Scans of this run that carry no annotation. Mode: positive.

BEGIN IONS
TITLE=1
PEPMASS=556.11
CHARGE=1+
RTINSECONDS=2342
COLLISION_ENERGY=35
410.01 100
END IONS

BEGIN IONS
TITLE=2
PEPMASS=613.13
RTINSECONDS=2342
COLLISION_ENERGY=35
409.93 100
END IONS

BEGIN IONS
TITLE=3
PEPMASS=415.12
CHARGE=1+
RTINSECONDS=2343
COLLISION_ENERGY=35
132.86 8
146.03 17
160.03 6
205.09 7
220.97 16
222.08 8
253.04 100
323.18 5
382.22 10
383.32 4
384.16 5
396.24 6
397.19 17
END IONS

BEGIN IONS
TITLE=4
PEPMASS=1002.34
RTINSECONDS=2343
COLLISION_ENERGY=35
443.84 8
951.69 19
959.73 19
963.06 12
965.77 21
968.46 39
969.83 18
971.72 23
972.81 12
975.69 9
976.64 22
978.94 13
979.94 22
980.96 100
983.58 71
984.61 53
986.04 74
987.20 39
988.03 24
989.30 36
989.91 34
990.64 20
END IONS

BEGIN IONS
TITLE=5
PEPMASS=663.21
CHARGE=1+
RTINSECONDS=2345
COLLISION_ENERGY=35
320.96 29
338.98 100
500.95 100
END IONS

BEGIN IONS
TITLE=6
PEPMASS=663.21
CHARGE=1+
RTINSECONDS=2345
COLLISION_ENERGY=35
303.34 4
321.20 13
322.10 17
338.20 4
339.03 74
340.09 86
348.30 6
440.24 4
466.20 6
501.08 75
502.02 100
503.07 7
566.07 4
584.65 5
586.35 6
593.74 9
626.48 4
634.36 5
646.02 21
646.72 5
648.79 10
654.87 5
END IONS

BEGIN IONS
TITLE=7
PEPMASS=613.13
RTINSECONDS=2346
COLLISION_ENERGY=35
409.95 100
END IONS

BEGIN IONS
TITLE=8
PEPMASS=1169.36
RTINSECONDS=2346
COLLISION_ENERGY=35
1052.40 6
1091.87 9
1115.07 22
1117.13 6
1123.38 8
1126.86 6
1129.45 8
1133.85 11
1134.76 8
1136.83 7
1138.11 33
1139.95 9
1142.33 16
1144.56 24
1145.38 13
1147.51 65
1148.23 22
1149.02 14
1150.55 100
1154.02 12
1154.77 8
1157.41 6
END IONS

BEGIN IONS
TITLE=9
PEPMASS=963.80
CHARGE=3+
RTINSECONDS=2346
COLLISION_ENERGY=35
500.17 7
629.30 4
652.49 6
856.40 13
883.02 10
896.22 12
896.83 5
906.71 6
997.43 11
1008.54 5
1017.32 29
1066.81 5
1067.64 5
1131.07 8
1178.41 8
1186.63 5
1195.40 13
1258.54 10
1302.55 11
1323.13 100
END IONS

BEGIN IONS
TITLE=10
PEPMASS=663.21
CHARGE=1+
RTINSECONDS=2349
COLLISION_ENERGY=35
321.05 27
338.99 100
500.91 87
END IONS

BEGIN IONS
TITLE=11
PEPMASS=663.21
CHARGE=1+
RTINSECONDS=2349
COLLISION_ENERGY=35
321.13 24
322.15 27
339.01 66
340.09 76
366.47 4
496.04 5
500.94 39
501.99 100
535.32 7
588.93 9
627.43 5
628.16 6
633.94 5
636.57 5
639.57 5
646.46 11
647.70 5
END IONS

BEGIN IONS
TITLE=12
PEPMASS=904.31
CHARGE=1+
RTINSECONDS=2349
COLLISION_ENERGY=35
285.24 12
431.68 27
494.90 16
518.08 35
558.16 31
642.18 48
684.80 100
712.15 49
745.00 20
769.19 69
806.92 50
807.60 30
840.54 15
868.85 30
872.60 12
874.25 9
890.81 16
END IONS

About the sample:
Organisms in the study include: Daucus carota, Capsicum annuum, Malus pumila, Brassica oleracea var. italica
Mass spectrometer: LTQ-FT (Thermo Fisher Scientific)
Sample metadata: organism: Brassica oleracea var. italica; isolate: KDRI2022_SE62_KP002; tissue: stalk and floret
Dataset: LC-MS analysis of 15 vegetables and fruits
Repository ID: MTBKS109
